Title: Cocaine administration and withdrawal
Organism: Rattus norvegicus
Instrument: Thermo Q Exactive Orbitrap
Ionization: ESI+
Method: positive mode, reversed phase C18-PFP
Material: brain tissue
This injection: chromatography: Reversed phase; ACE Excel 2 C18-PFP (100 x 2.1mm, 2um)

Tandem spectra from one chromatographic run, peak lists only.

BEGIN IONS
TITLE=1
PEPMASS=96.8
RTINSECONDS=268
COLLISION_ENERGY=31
55.2 67
69.1 100
79.1 67
97.1 13
END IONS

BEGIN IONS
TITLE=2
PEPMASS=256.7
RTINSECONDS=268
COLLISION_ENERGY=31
129.2 12
135.1 16
181.2 11
183.2 11
185.0 11
199.1 26
210.2 28
211.1 58
212.0 28
213.0 45
214.0 15
221.2 19
222.0 10
224.0 28
225.0 53
226.0 13
227.0 46
228.2 31
229.1 25
238.1 75
239.1 100
243.0 13
END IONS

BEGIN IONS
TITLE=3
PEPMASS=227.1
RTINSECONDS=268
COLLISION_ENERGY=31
119.2 6
120.2 6
133.2 79
134.2 100
135.1 6
161.1 25
162.2 52
163.3 4
166.1 10
167.1 5
174.2 13
175.1 27
180.1 5
190.1 7
208.1 72
209.1 51
END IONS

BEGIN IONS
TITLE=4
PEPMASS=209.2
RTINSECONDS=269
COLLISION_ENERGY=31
133.2 9
134.1 100
135.1 20
END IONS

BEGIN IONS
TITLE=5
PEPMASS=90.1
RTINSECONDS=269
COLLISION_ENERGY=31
61.3 23
62.0 63
72.1 100
END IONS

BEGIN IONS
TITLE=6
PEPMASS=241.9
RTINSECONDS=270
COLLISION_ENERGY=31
225.1 100
END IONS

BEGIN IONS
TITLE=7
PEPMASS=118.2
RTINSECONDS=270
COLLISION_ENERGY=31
72.1 100
END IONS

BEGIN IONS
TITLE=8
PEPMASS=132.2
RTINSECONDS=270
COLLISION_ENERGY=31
86.1 100
END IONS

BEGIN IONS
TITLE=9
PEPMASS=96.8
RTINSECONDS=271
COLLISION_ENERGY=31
55.1 100
69.2 86
79.1 82
81.1 4
97.2 4
END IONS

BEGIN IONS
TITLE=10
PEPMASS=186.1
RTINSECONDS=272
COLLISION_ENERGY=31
110.1 93
111.1 10
123.1 18
126.1 12
138.2 5
139.1 17
140.1 11
141.1 11
143.0 9
144.1 5
149.2 13
151.1 14
153.1 21
154.1 16
155.1 6
157.1 23
158.1 11
159.0 5
167.1 100
168.3 56
169.0 82
170.1 7
END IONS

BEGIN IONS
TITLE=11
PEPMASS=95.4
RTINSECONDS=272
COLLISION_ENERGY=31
62.9 15
67.0 100
68.1 35
95.3 38
END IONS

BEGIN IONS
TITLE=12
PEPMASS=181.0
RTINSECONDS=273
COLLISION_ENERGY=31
133.1 61
134.2 100
135.1 21
149.0 29
162.1 5
163.1 10
END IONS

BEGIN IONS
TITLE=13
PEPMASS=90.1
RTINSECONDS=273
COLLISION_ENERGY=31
60.9 15
61.9 95
72.1 100
END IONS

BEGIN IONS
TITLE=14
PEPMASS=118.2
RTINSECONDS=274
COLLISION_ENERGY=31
72.1 100
END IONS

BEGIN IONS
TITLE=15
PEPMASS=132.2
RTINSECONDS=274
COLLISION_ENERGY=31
86.2 100
END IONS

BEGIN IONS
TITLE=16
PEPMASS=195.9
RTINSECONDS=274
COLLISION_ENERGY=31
151.1 10
163.2 12
163.9 100
177.0 5
178.1 6
END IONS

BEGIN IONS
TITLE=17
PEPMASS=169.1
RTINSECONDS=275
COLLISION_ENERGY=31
107.1 4
109.1 7
123.2 10
136.0 5
137.0 95
140.3 4
141.2 26
150.2 87
151.1 100
152.1 4
END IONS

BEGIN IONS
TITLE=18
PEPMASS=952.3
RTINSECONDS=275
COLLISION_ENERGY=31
641.5 38
709.2 36
770.4 31
796.3 26
804.5 57
825.8 31
846.0 28
872.8 40
884.0 27
888.0 52
889.5 25
906.4 25
907.1 35
908.0 58
913.4 60
917.5 39
919.0 45
923.5 30
933.3 79
934.4 69
935.8 24
942.9 100
END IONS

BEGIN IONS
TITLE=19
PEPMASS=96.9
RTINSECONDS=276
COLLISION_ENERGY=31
55.1 82
67.2 5
69.2 100
79.1 49
END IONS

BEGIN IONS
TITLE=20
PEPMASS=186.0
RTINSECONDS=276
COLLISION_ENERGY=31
109.4 6
110.1 61
111.1 8
123.1 8
125.2 5
126.2 10
138.2 4
139.2 17
140.1 8
141.1 6
143.0 5
149.2 15
151.1 5
153.0 16
154.1 10
157.0 19
158.1 6
167.1 100
168.2 32
169.1 34
170.0 4
END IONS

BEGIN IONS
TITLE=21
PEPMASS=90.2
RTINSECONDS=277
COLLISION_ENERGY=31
57.2 4
60.9 12
61.9 100
72.1 94
73.1 9
END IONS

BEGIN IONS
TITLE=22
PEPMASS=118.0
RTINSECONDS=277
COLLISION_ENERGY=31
72.1 100
END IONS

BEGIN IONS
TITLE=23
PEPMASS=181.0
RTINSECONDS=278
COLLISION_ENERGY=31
133.2 65
134.1 100
135.1 22
149.0 43
162.0 6
163.1 14
END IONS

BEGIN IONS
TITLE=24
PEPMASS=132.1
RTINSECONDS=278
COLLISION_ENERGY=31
86.2 100
END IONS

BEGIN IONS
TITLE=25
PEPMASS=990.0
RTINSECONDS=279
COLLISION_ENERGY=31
567.3 21
756.5 22
787.3 26
809.7 25
875.7 100
902.1 35
931.0 23
945.4 35
947.2 27
959.1 53
960.9 29
961.6 29
962.4 31
965.1 24
967.9 55
970.4 75
971.3 79
972.6 79
973.6 47
976.8 53
979.1 29
980.5 34
END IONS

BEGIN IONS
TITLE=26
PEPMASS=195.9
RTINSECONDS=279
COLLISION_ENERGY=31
151.0 18
154.2 4
163.2 17
164.0 100
177.1 12
178.1 12
END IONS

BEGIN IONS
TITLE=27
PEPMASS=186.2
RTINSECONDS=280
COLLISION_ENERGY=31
110.1 73
111.1 7
123.2 19
125.1 7
126.2 16
139.1 13
140.2 15
141.1 16
142.0 6
143.1 8
149.2 12
151.1 17
153.1 17
154.0 10
155.0 8
157.1 22
158.2 12
159.1 7
167.1 100
168.2 60
169.0 82
170.0 6
END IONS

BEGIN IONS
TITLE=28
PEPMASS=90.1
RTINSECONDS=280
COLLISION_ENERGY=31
61.8 100
72.1 86
73.2 5
END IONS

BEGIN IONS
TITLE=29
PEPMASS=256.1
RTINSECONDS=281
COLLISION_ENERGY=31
239.2 100
END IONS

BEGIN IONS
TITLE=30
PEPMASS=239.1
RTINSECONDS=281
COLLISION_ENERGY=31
133.2 22
147.1 100
148.2 11
175.1 93
176.2 12
188.2 5
221.1 21
END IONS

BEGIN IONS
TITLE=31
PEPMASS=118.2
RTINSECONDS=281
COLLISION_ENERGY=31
72.1 100
END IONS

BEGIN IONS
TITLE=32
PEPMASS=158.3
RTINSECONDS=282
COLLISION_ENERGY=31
102.1 100
103.2 5
116.1 7
END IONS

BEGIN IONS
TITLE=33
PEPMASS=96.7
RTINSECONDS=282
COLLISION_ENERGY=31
55.2 39
67.1 7
68.4 8
69.2 100
79.1 86
END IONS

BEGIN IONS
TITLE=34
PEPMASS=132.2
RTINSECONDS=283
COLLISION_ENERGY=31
86.1 100
END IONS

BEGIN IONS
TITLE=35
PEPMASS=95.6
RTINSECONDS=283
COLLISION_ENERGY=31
55.1 18
63.1 37
67.2 100
77.1 22
END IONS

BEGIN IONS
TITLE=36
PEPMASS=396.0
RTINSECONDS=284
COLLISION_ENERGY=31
153.0 100
154.2 10
166.1 22
212.2 36
260.9 11
264.6 51
265.8 19
273.1 14
349.4 21
350.1 71
351.0 22
351.8 13
352.8 15
359.3 10
363.4 20
364.4 11
367.2 12
368.2 11
377.1 42
378.2 32
379.2 19
396.3 12
END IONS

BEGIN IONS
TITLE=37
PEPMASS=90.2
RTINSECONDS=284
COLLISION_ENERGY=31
60.9 10
61.5 33
62.1 63
72.1 100
73.1 5
END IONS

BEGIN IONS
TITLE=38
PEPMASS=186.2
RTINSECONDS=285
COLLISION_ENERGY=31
110.2 93
111.2 12
123.1 10
125.2 6
126.1 16
139.1 15
140.2 20
141.0 20
143.1 15
149.1 16
150.3 6
151.1 11
153.1 21
154.2 14
155.1 12
157.0 25
158.1 11
159.2 14
167.1 100
168.1 45
169.0 85
170.1 6
END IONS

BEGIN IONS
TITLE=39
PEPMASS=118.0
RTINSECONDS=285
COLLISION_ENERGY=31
72.1 100
END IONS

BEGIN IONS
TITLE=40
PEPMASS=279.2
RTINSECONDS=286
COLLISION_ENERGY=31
201.1 100
202.1 12
279.1 8
END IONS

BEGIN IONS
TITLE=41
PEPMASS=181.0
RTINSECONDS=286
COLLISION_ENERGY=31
133.2 61
134.1 100
135.1 22
149.0 25
162.1 5
163.1 10
END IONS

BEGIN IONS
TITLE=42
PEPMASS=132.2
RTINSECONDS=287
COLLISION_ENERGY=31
86.1 100
END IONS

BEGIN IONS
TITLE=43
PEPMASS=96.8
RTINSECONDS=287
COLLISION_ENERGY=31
55.2 63
67.2 6
69.1 72
79.1 100
END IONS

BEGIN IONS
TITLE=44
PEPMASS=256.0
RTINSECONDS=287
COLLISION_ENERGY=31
88.1 5
127.0 9
183.0 5
223.0 8
237.1 8
239.0 100
END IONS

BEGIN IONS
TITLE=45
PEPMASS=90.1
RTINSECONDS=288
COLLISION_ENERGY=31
61.4 33
62.0 46
72.1 100
END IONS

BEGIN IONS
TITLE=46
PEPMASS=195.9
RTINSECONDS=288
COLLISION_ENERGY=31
149.1 4
151.0 19
163.3 24
164.0 100
167.1 7
177.1 11
178.1 10
END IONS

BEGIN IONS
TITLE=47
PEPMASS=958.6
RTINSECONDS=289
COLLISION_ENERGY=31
726.2 17
799.8 21
809.9 100
846.4 21
871.4 26
872.4 42
877.5 15
890.6 38
892.5 38
900.3 19
904.6 17
911.4 36
913.5 18
915.2 46
923.7 18
930.4 16
934.6 16
939.9 96
940.9 89
941.6 58
946.6 45
956.9 22
END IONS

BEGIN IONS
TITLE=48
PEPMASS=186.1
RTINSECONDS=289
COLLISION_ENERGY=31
83.1 4
110.1 62
111.1 8
123.2 12
126.2 6
138.4 5
139.2 11
140.2 10
141.2 7
143.2 5
149.2 19
151.2 5
153.1 14
154.0 10
157.1 14
158.2 6
167.1 100
168.2 35
169.1 34
END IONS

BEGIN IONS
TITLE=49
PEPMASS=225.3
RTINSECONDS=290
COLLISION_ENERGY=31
100.1 100
133.2 4
143.2 7
197.0 6
207.1 5
END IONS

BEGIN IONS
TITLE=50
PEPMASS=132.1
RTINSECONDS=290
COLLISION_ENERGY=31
86.1 100
END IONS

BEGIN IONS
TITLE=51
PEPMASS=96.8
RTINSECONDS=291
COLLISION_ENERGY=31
55.1 75
57.2 4
67.2 8
68.0 8
69.2 100
79.1 59
END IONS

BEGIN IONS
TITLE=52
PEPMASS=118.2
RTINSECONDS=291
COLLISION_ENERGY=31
72.1 100
END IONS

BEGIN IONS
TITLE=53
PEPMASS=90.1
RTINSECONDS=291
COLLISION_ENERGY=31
58.0 5
61.4 48
62.1 96
72.1 100
73.2 5
END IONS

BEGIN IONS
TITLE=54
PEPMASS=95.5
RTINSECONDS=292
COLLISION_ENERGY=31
63.0 6
67.3 100
END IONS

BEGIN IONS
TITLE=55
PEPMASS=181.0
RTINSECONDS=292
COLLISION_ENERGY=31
133.2 63
134.2 100
135.1 21
149.0 14
162.0 5
163.1 10
END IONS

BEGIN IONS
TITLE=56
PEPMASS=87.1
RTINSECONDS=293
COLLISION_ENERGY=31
55.1 9
69.2 100
END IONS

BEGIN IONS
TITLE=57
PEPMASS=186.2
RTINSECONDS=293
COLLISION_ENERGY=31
71.2 5
109.2 5
110.1 82
111.2 7
123.2 11
125.1 9
126.1 11
139.1 18
140.2 15
141.1 8
142.2 6
143.2 6
149.2 13
151.1 9
153.0 27
154.1 11
155.0 5
157.2 15
167.1 100
168.2 44
169.1 51
170.1 6
END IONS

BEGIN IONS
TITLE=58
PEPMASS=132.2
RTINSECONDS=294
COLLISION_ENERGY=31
86.2 100
END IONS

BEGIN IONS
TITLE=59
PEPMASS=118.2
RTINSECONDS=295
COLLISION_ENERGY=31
72.1 100
END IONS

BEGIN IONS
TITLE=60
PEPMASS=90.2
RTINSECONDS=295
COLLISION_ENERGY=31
58.2 4
61.5 48
62.2 51
72.1 100
90.2 5
END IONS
